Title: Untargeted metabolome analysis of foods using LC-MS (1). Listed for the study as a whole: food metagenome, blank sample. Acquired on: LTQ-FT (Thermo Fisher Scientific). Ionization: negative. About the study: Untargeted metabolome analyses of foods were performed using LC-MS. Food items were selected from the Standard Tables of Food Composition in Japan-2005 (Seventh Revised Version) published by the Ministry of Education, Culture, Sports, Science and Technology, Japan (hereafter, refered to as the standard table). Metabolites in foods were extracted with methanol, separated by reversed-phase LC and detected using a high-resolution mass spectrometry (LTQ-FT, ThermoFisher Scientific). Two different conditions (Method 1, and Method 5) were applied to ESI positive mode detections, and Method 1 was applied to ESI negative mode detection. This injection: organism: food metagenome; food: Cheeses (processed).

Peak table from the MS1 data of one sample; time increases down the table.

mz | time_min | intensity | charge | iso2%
811.364 | 37.71 | 5.0e4 | 1 | -
885.469 | 37.71 | 4.9e4 | 1 | -
877.510 | 37.71 | 4.8e4 | 1 | -
956.534 | 37.71 | 3.7e4 | 1 | -
879.438 | 37.73 | 5.6e4 | 1 | 13
1168.567 | 37.73 | 5.0e4 | 1 | -
1060.522 | 37.73 | 3.7e4 | 1 | 16
909.520 | 37.73 | 2.6e4 | - | -
756.427 | 37.76 | 1.2e5 | 1 | -
596.284 | 37.76 | 8.9e4 | 1 | -
608.342 | 37.76 | 6.9e4 | 1 | -
583.779 | 37.76 | 4.3e4 | - | -
780.427 | 37.76 | 3.1e4 | 1 | -
785.406 | 37.78 | 1.4e5 | 1 | -
615.279 | 37.78 | 4.0e4 | 1 | -
532.215 | 37.78 | 3.9e4 | 1 | -
657.310 | 37.81 | 1.6e5 | 1 | -
584.273 | 37.81 | 7.4e4 | 1 | -
298.141 | 37.81 | 6.6e4 | 1 | -
569.276 | 37.81 | 5.7e4 | - | -
789.210 | 37.81 | 2.7e4 | - | -
627.315 | 37.81 | 2.5e4 | - | -
394.610 | 37.81 | 2.5e4 | - | -
243.171 | 37.84 | 1.1e5 | - | -
532.299 | 37.84 | 4.1e4 | 1 | -
615.300 | 37.86 | 8.6e4 | 1 | -
917.443 | 37.86 | 8.3e4 | 1 | -
855.412 | 37.86 | 4.8e4 | 1 | -
998.566 | 37.86 | 4.4e4 | 1 | -
1152.653 | 37.86 | 4.1e4 | 1 | -
979.550 | 37.86 | 3.0e4 | 1 | -
661.337 | 37.86 | 3.0e4 | - | -
1323.684 | 37.89 | 6.1e4 | 1 | 23
1119.577 | 37.89 | 3.4e4 | 1 | -
1038.059 | 37.89 | 3.1e4 | 2 | -
1426.760 | 37.89 | 2.6e4 | 1 | -
898.437 | 37.89 | 2.6e4 | 1 | -
548.295 | 37.92 | 1.3e5 | - | -
721.342 | 37.92 | 6.9e4 | 1 | -
847.411 | 37.92 | 6.6e4 | 1 | -
1026.477 | 37.92 | 6.1e4 | 1 | -
547.190 | 37.92 | 5.3e4 | - | -
613.863 | 37.92 | 4.7e4 | - | -
562.189 | 37.92 | 3.4e4 | 1 | -
741.434 | 37.92 | 3.1e4 | - | -
688.332 | 37.92 | 3.0e4 | - | -
1237.662 | 37.92 | 2.7e4 | 1 | -
1098.096 | 37.95 | 8.9e4 | 1 | -
743.311 | 37.95 | 5.8e4 | - | -
1103.501 | 37.97 | 8.3e4 | 1 | 19
938.450 | 37.97 | 6.7e4 | 1 | -
746.367 | 37.97 | 6.7e4 | 2 | -
501.244 | 37.97 | 3.0e4 | - | -
690.564 | 38.00 | 5.7e4 | - | -
789.213 | 38.00 | 4.0e4 | - | -
552.453 | 38.00 | 3.2e4 | - | -
558.315 | 38.00 | 3.1e4 | - | -
661.258 | 38.00 | 2.9e4 | - | -
911.466 | 38.04 | 1.4e5 | 1 | 15
742.262 | 38.04 | 1.0e5 | 1 | 9
813.380 | 38.04 | 7.3e4 | 1 | -
501.265 | 38.04 | 4.1e4 | - | -
1046.528 | 38.04 | 3.6e4 | - | -
501.268 | 38.04 | 2.9e4 | - | -
502.245 | 38.04 | 2.8e4 | - | -
828.374 | 38.04 | 2.7e4 | 1 | -
806.369 | 38.07 | 1.3e5 | 1 | -
483.247 | 38.07 | 8.2e4 | 1 | -
1107.450 | 38.07 | 7.7e4 | 1 | 23
828.386 | 38.07 | 5.9e4 | 1 | 23
1032.413 | 38.07 | 5.0e4 | 2 | -
690.583 | 38.07 | 4.9e4 | - | -
1025.504 | 38.07 | 4.5e4 | 1 | -
1057.441 | 38.07 | 3.5e4 | 1 | -
241.119 | 38.07 | 3.3e4 | - | -
1168.651 | 38.07 | 3.0e4 | 1 | -
1069.417 | 38.07 | 3.0e4 | 1 | -
517.216 | 38.10 | 1.1e5 | 1 | -
1126.614 | 38.10 | 1.1e5 | 1 | 15
613.852 | 38.10 | 4.5e4 | - | -
1024.556 | 38.10 | 4.0e4 | 1 | -
789.232 | 38.10 | 3.6e4 | - | -
552.468 | 38.10 | 3.1e4 | - | -
1381.124 | 38.10 | 2.7e4 | - | -
624.348 | 38.13 | 1.4e5 | 1 | -
902.450 | 38.13 | 6.6e4 | 1 | -
670.354 | 38.13 | 3.6e4 | - | -
552.461 | 38.13 | 3.1e4 | - | -
1054.512 | 38.13 | 2.9e4 | 1 | -
877.396 | 38.15 | 5.3e4 | 1 | -
619.310 | 38.15 | 4.2e4 | 1 | -
421.137 | 38.15 | 3.2e4 | 1 | -
1187.166 | 38.18 | 7.2e4 | 2 | -
1210.167 | 38.18 | 5.1e4 | 2 | -
1164.164 | 38.18 | 3.1e4 | 2 | -
1415.295 | 38.18 | 2.9e4 | 2 | -
1156.519 | 38.18 | 2.7e4 | 1 | -
375.131 | 38.21 | 5.8e4 | 1 | -
751.388 | 38.21 | 3.9e4 | 2 | -
1047.536 | 38.21 | 3.8e4 | 1 | -
255.089 | 38.21 | 3.8e4 | - | -
1272.674 | 38.21 | 3.1e4 | - | -
1283.726 | 38.21 | 2.9e4 | 2 | -
1306.731 | 38.24 | 7.3e4 | 2 | -
1329.731 | 38.24 | 5.8e4 | 2 | -
695.823 | 38.24 | 5.7e4 | 2 | -
597.776 | 38.26 | 1.3e5 | 2 | -
687.300 | 38.26 | 3.7e4 | 1 | -
1237.663 | 38.26 | 2.9e4 | 1 | -
609.326 | 38.29 | 4.8e4 | 1 | -
433.147 | 38.29 | 2.9e4 | 1 | -
552.247 | 38.32 | 1.2e5 | 1 | -
1110.546 | 38.32 | 4.3e4 | 1 | 21
1190.537 | 38.32 | 3.6e4 | 1 | 29
878.948 | 38.35 | 3.5e4 | 2 | -
806.381 | 38.35 | 3.3e4 | 1 | 35
1075.519 | 38.35 | 3.2e4 | 1 | -
1011.411 | 38.37 | 4.8e4 | 1 | 16
967.981 | 38.37 | 3.5e4 | 2 | -
1365.769 | 38.37 | 2.9e4 | 1 | 32
933.457 | 38.40 | 6.7e4 | 2 | -
613.841 | 38.40 | 3.1e4 | - | -
1378.773 | 38.43 | 4.5e4 | 1 | 32
613.829 | 38.43 | 3.4e4 | - | -
580.263 | 38.43 | 2.7e4 | 1 | -
1098.581 | 38.43 | 2.6e4 | 1 | -
687.332 | 38.45 | 1.6e5 | 1 | -
792.352 | 38.45 | 1.1e5 | 1 | 9
753.391 | 38.45 | 5.7e4 | 1 | -
619.297 | 38.45 | 4.4e4 | 2 | -
992.521 | 38.45 | 3.1e4 | 1 | -
710.333 | 38.45 | 2.6e4 | 2 | -
1239.606 | 38.48 | 9.4e4 | 1 | 26
1421.679 | 38.48 | 5.1e4 | 1 | 30
1467.279 | 38.48 | 3.5e4 | 2 | -
626.257 | 38.51 | 1.6e5 | 2 | -
1253.526 | 38.51 | 7.5e4 | 1 | 21
829.443 | 38.51 | 6.0e4 | 1 | -
720.358 | 38.51 | 2.7e4 | 1 | 22
682.378 | 38.51 | 2.6e4 | 1 | -
1247.707 | 38.51 | 2.5e4 | - | -
1194.692 | 38.54 | 1.0e5 | 1 | 31
879.438 | 38.54 | 8.6e4 | 1 | 10
859.938 | 38.54 | 3.1e4 | 2 | -
871.426 | 38.54 | 3.1e4 | 2 | -
800.417 | 38.54 | 3.0e4 | 1 | -
502.267 | 38.57 | 3.9e4 | 1 | -
455.251 | 38.57 | 3.2e4 | - | -
855.412 | 38.57 | 2.9e4 | 1 | -
701.348 | 38.60 | 1.1e5 | 1 | 8
512.357 | 38.60 | 8.7e4 | 1 | -
708.394 | 38.60 | 6.4e4 | 1 | -
1358.724 | 38.60 | 6.2e4 | 1 | 25
471.257 | 38.60 | 5.7e4 | 1 | -
519.702 | 38.60 | 4.9e4 | - | -
239.997 | 38.60 | 4.0e4 | - | -
890.446 | 38.60 | 3.5e4 | 1 | -
766.395 | 38.60 | 3.3e4 | 2 | -
797.442 | 38.60 | 3.2e4 | - | -
709.306 | 38.60 | 3.1e4 | - | -
304.104 | 38.60 | 3.0e4 | - | -
989.481 | 38.63 | 1.0e5 | 1 | 13
843.432 | 38.63 | 1.0e5 | 2 | -
907.506 | 38.63 | 3.1e4 | 1 | -
1106.521 | 38.66 | 5.0e4 | 1 | 20
714.368 | 38.66 | 3.3e4 | 1 | -
933.470 | 38.69 | 1.4e5 | 1 | 10
801.400 | 38.69 | 6.0e4 | 1 | -
1108.464 | 38.69 | 3.5e4 | 1 | -
671.337 | 38.71 | 1.6e5 | 1 | 6
517.171 | 38.71 | 1.1e5 | 1 | -
583.274 | 38.71 | 5.5e4 | 1 | -
680.326 | 38.71 | 4.1e4 | 1 | -
863.459 | 38.74 | 4.3e4 | 2 | -
956.284 | 38.74 | 3.8e4 | 1 | -
613.806 | 38.74 | 3.2e4 | - | -
1299.670 | 38.74 | 2.6e4 | 2 | -
1320.647 | 38.77 | 5.7e4 | 1 | 27
493.231 | 38.77 | 5.3e4 | 1 | -
781.421 | 38.77 | 3.5e4 | 2 | -
935.522 | 38.79 | 6.3e4 | 1 | 13
659.819 | 38.79 | 6.0e4 | 2 | -
690.545 | 38.82 | 3.3e4 | - | -
724.400 | 38.82 | 2.6e4 | 2 | -
903.472 | 38.87 | 4.2e4 | 1 | -
613.828 | 38.87 | 3.2e4 | - | -
1346.593 | 38.87 | 2.6e4 | 1 | -
706.416 | 38.89 | 1.6e5 | 1 | 6
871.306 | 38.89 | 9.2e4 | 1 | 9
718.280 | 38.89 | 9.1e4 | - | -
611.342 | 38.89 | 7.0e4 | 1 | -
690.556 | 38.89 | 3.6e4 | - | -
519.268 | 38.89 | 3.4e4 | - | -
841.307 | 38.89 | 3.3e4 | 1 | -
789.206 | 38.89 | 3.0e4 | - | -
1074.465 | 38.92 | 1.3e5 | 1 | 13
819.380 | 38.92 | 7.5e4 | 1 | -
330.204 | 38.92 | 7.1e4 | 1 | -
613.836 | 38.92 | 4.5e4 | - | -
684.220 | 38.92 | 3.1e4 | - | -
